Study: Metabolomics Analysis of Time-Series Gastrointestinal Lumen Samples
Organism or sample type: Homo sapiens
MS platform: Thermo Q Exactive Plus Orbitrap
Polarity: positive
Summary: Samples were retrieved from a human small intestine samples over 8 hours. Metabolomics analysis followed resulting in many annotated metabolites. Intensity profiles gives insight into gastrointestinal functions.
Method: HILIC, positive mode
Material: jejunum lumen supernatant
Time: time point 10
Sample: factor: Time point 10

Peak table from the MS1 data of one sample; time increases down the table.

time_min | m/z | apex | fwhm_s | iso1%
9.37 | 255.135 | 1.0e6 | 6 | 14
9.37 | 479.181 | 5.5e5 | 3 | 9
9.38 | 338.183 | 6.3e5 | 3 | 15
9.38 | 130.087 | 3.4e5 | 4 | -
9.38 | 225.124 | 1.2e6 | 7 | 13
9.38 | 90.092 | 1.0e6 | 3 | -
9.38 | 259.141 | 9.1e5 | 5 | 13
9.38 | 505.227 | 8.7e5 | 3 | 21
9.38 | 448.205 | 6.9e5 | 3 | 22
9.38 | 527.208 | 3.1e5 | 2 | -
9.39 | 118.087 | 2.2e6 | 6 | -
9.39 | 89.108 | 2.2e6 | 2 | 5
9.40 | 235.093 | 5.2e5 | 3 | -
9.41 | 462.219 | 9.1e5 | 3 | 21
9.41 | 434.188 | 8.0e5 | 3 | 11
9.41 | 429.210 | 3.9e5 | 3 | 23
9.42 | 89.108 | 2.0e6 | 2 | 5
9.42 | 204.099 | 1.5e6 | 3 | 7
9.42 | 256.091 | 6.9e5 | 2 | -
9.42 | 226.080 | 6.5e5 | 2 | -
9.42 | 102.128 | 1.5e6 | 7 | -
9.42 | 262.104 | 1.0e6 | 3 | 15
9.42 | 114.092 | 6.1e5 | 27 | -
9.42 | 503.752 | 5.6e5 | 2 | 44
9.42 | 420.189 | 3.6e5 | 2 | -
9.43 | 597.800 | 9.9e5 | 3 | 69
9.43 | 403.256 | 6.3e5 | 3 | 19
9.43 | 347.230 | 3.5e5 | 4 | -
9.43 | 422.178 | 2.9e5 | 6 | -
9.45 | 88.076 | 2.5e6 | 10 | -
9.45 | 305.146 | 9.2e5 | 3 | 13
9.45 | 122.097 | 8.6e5 | 31 | -
9.45 | 550.236 | 7.6e5 | 3 | 26
9.45 | 325.114 | 7.0e5 | 3 | -
9.45 | 85.029 | 4.9e5 | 3 | -
9.45 | 127.039 | 4.0e5 | 3 | -
9.45 | 97.029 | 3.2e5 | 3 | -
9.45 | 641.234 | 3.1e5 | 3 | 30
9.46 | 310.177 | 1.4e6 | 5 | 20
9.46 | 258.109 | 1.0e6 | 3 | 12
9.46 | 257.125 | 8.4e5 | 3 | 10
9.46 | 437.245 | 7.6e5 | 5 | 18
9.46 | 280.097 | 4.7e5 | 3 | -
9.46 | 312.167 | 4.0e5 | 3 | -
9.46 | 388.182 | 2.7e6 | 2 | 16
9.46 | 139.123 | 1.7e6 | 6 | -
9.46 | 90.092 | 1.2e6 | 4 | -
9.46 | 116.107 | 8.4e5 | 32 | -
9.46 | 297.118 | 7.7e5 | 3 | -
9.46 | 88.112 | 7.3e5 | 93 | -
9.46 | 486.232 | 6.2e5 | 3 | 14
9.46 | 597.301 | 4.9e5 | 3 | -
9.46 | 310.114 | 4.3e5 | 10 | -
9.47 | 397.239 | 5.1e5 | 3 | 38
9.47 | 214.145 | 4.3e5 | 6 | -
9.47 | 161.129 | 2.9e5 | 4 | -
9.47 | 479.181 | 2.8e5 | 2 | -
9.49 | 276.120 | 1.1e6 | 2 | -
9.49 | 446.274 | 3.1e5 | 3 | -
9.49 | 301.151 | 2.9e5 | 5 | -
9.50 | 510.760 | 1.3e6 | 3 | 48
9.50 | 766.370 | 9.9e5 | 3 | 85
9.50 | 214.030 | 4.2e5 | 2 | -
9.50 | 118.065 | 2.3e6 | 15 | -
9.50 | 380.204 | 3.8e5 | 5 | 28
9.50 | 397.712 | 3.2e5 | 4 | 26
9.51 | 110.072 | 7.6e5 | 2 | -
9.52 | 88.076 | 2.4e6 | 4 | -
9.52 | 234.109 | 1.5e6 | 3 | -
9.52 | 256.091 | 4.7e5 | 3 | -
9.52 | 235.093 | 4.3e5 | 3 | -
9.53 | 193.082 | 7.2e5 | 3 | -
9.53 | 115.103 | 6.5e5 | 2 | -
9.53 | 214.034 | 6.4e5 | 17 | 11
9.53 | 190.083 | 1.0e6 | 2 | 9
9.53 | 212.065 | 4.0e5 | 2 | -
9.54 | 375.225 | 5.8e5 | 3 | -
9.54 | 205.156 | 5.0e5 | 4 | 7
9.54 | 283.102 | 4.1e5 | 2 | -
9.54 | 242.075 | 2.9e5 | 2 | -
9.55 | 118.087 | 2.5e6 | 10 | -
9.55 | 139.123 | 1.7e6 | 6 | -
9.55 | 261.120 | 1.2e6 | 3 | 8
9.55 | 220.094 | 1.0e6 | 2 | -
9.56 | 342.141 | 1.2e6 | 4 | 15
9.56 | 83.061 | 8.0e5 | 51 | 5
9.56 | 88.112 | 6.5e5 | 41 | -
9.56 | 587.316 | 3.4e5 | 2 | -
9.56 | 214.109 | 2.9e5 | 15 | -
9.57 | 110.072 | 2.7e6 | 4 | 5
9.57 | 550.236 | 1.8e6 | 2 | 23
9.57 | 160.102 | 1.3e6 | 4 | -
9.57 | 115.103 | 1.1e6 | 3 | -
9.57 | 325.114 | 8.3e5 | 3 | 15
9.57 | 157.075 | 3.2e5 | 3 | -
9.57 | 404.252 | 1.3e6 | 2 | 19
9.57 | 244.166 | 1.2e6 | 2 | 14
9.57 | 85.029 | 7.8e5 | 3 | -
9.57 | 413.216 | 6.7e5 | 2 | -
9.57 | 97.029 | 6.2e5 | 3 | -
9.57 | 127.039 | 5.5e5 | 3 | -
9.57 | 145.050 | 3.3e5 | 3 | -
9.58 | 88.076 | 2.6e6 | 4 | -
9.58 | 257.125 | 6.5e5 | 6 | -
9.59 | 661.830 | 3.3e5 | 2 | 81
9.60 | 111.092 | 2.0e6 | 6 | -
9.60 | 102.128 | 1.7e6 | 12 | -
9.60 | 116.071 | 6.7e5 | 6 | -
9.60 | 70.065 | 5.2e5 | 4 | -
9.60 | 214.150 | 5.0e5 | 7 | -
9.60 | 409.718 | 3.9e5 | 3 | -
9.61 | 176.117 | 2.5e6 | 6 | -
9.61 | 356.276 | 1.2e6 | 3 | 13
9.61 | 130.098 | 7.3e5 | 6 | -
9.61 | 183.161 | 3.1e5 | 6 | -
9.61 | 197.102 | 7.4e5 | 3 | -
9.61 | 158.093 | 5.9e5 | 6 | -
9.61 | 371.214 | 4.8e5 | 3 | -
9.62 | 88.076 | 2.5e6 | 5 | -
9.62 | 90.092 | 1.3e6 | 4 | -
9.63 | 175.131 | 3.6e5 | 6 | -
9.64 | 550.236 | 6.0e5 | 2 | -
9.64 | 343.125 | 4.3e5 | 2 | -
9.64 | 118.065 | 2.2e6 | 6 | -
9.64 | 294.162 | 1.1e6 | 3 | 29
9.64 | 329.194 | 6.6e5 | 3 | -
9.64 | 339.665 | 5.7e5 | 3 | 42
9.64 | 411.746 | 5.3e5 | 3 | 33
9.65 | 213.099 | 2.7e6 | 5 | -
9.65 | 72.081 | 2.5e6 | 5 | -
9.65 | 244.166 | 1.9e6 | 5 | 12
9.65 | 139.123 | 1.5e6 | 11 | -
9.65 | 138.137 | 1.2e6 | 3 | -
9.65 | 587.317 | 4.3e5 | 3 | -
9.65 | 70.065 | 4.2e5 | 4 | -
9.65 | 348.152 | 3.6e5 | 2 | -
9.66 | 247.104 | 5.4e5 | 3 | -
9.66 | 175.076 | 4.8e5 | 2 | -
9.66 | 246.182 | 4.0e5 | 3 | -
9.66 | 447.108 | 3.0e5 | 2 | -
9.67 | 317.194 | 4.4e5 | 4 | -
9.67 | 129.103 | 1.7e6 | 3 | 3
9.67 | 92.131 | 1.1e6 | 3 | -
9.67 | 154.157 | 5.0e5 | 3 | -
9.67 | 293.219 | 3.5e5 | 2 | -
9.68 | 651.284 | 1.4e6 | 4 | 34
9.68 | 169.095 | 1.3e6 | 3 | -
9.68 | 91.125 | 3.1e5 | 3 | -
9.68 | 411.160 | 3.0e5 | 2 | -
9.69 | 214.102 | 1.0e6 | 67 | -
9.69 | 214.148 | 6.8e5 | 17 | -
9.70 | 90.092 | 1.5e6 | 5 | -
9.70 | 367.174 | 8.7e5 | 3 | 19
9.70 | 301.188 | 7.9e5 | 3 | 16
9.70 | 301.151 | 4.3e5 | 3 | -
9.70 | 374.216 | 4.1e5 | 3 | -
9.71 | 117.099 | 1.2e6 | 1 | 7
9.71 | 277.115 | 4.6e5 | 2 | -
9.71 | 302.135 | 3.3e5 | 3 | -
9.72 | 246.157 | 1.8e6 | 4 | 9
9.72 | 72.078 | 4.4e5 | 3 | -
9.72 | 381.189 | 3.0e5 | 8 | -
9.73 | 77.039 | 1.9e6 | 33 | -
9.74 | 90.092 | 1.6e6 | 2 | -
9.75 | 342.140 | 4.6e5 | 8 | 12
9.75 | 257.125 | 4.5e5 | 4 | -
9.77 | 333.665 | 7.6e5 | 3 | 36
9.77 | 214.032 | 6.3e5 | 13 | -
9.77 | 358.173 | 3.6e5 | 3 | -
9.78 | 111.092 | 2.0e6 | 21 | -
9.78 | 218.151 | 1.9e6 | 6 | 9
9.78 | 284.136 | 1.4e6 | 3 | 12
9.78 | 434.226 | 1.4e6 | 6 | 20
9.78 | 359.204 | 4.1e5 | 3 | -
9.79 | 118.065 | 2.3e6 | 8 | -
9.79 | 243.110 | 1.3e6 | 3 | 10
9.79 | 416.215 | 1.1e6 | 5 | 22
9.79 | 550.236 | 1.1e6 | 4 | -
9.79 | 505.178 | 6.2e5 | 4 | 21
9.80 | 276.168 | 2.3e6 | 2 | 12
9.80 | 358.210 | 1.2e6 | 3 | -
9.80 | 684.258 | 6.9e5 | 3 | 26
9.80 | 85.029 | 4.6e5 | 5 | -
9.80 | 325.114 | 3.9e5 | 5 | -
9.80 | 385.184 | 3.3e5 | 2 | -
9.81 | 90.092 | 1.7e6 | 6 | -
9.81 | 304.188 | 7.7e5 | 3 | 11
9.81 | 214.146 | 6.5e5 | 6 | -
9.81 | 97.029 | 3.6e5 | 5 | -
9.82 | 400.232 | 3.2e5 | 4 | -
9.83 | 365.107 | 1.2e6 | 2 | 15
9.83 | 360.151 | 7.3e5 | 3 | 13
9.83 | 488.199 | 3.6e5 | 4 | 23
9.84 | 141.001 | 2.6e6 | 50 | -
9.84 | 184.986 | 1.6e6 | 6 | -
9.84 | 139.123 | 1.3e6 | 3 | -
9.84 | 213.099 | 1.1e6 | 5 | -
9.84 | 143.959 | 6.8e5 | 5 | -
9.84 | 139.988 | 4.0e5 | 6 | -
9.84 | 118.065 | 2.0e6 | 5 | -
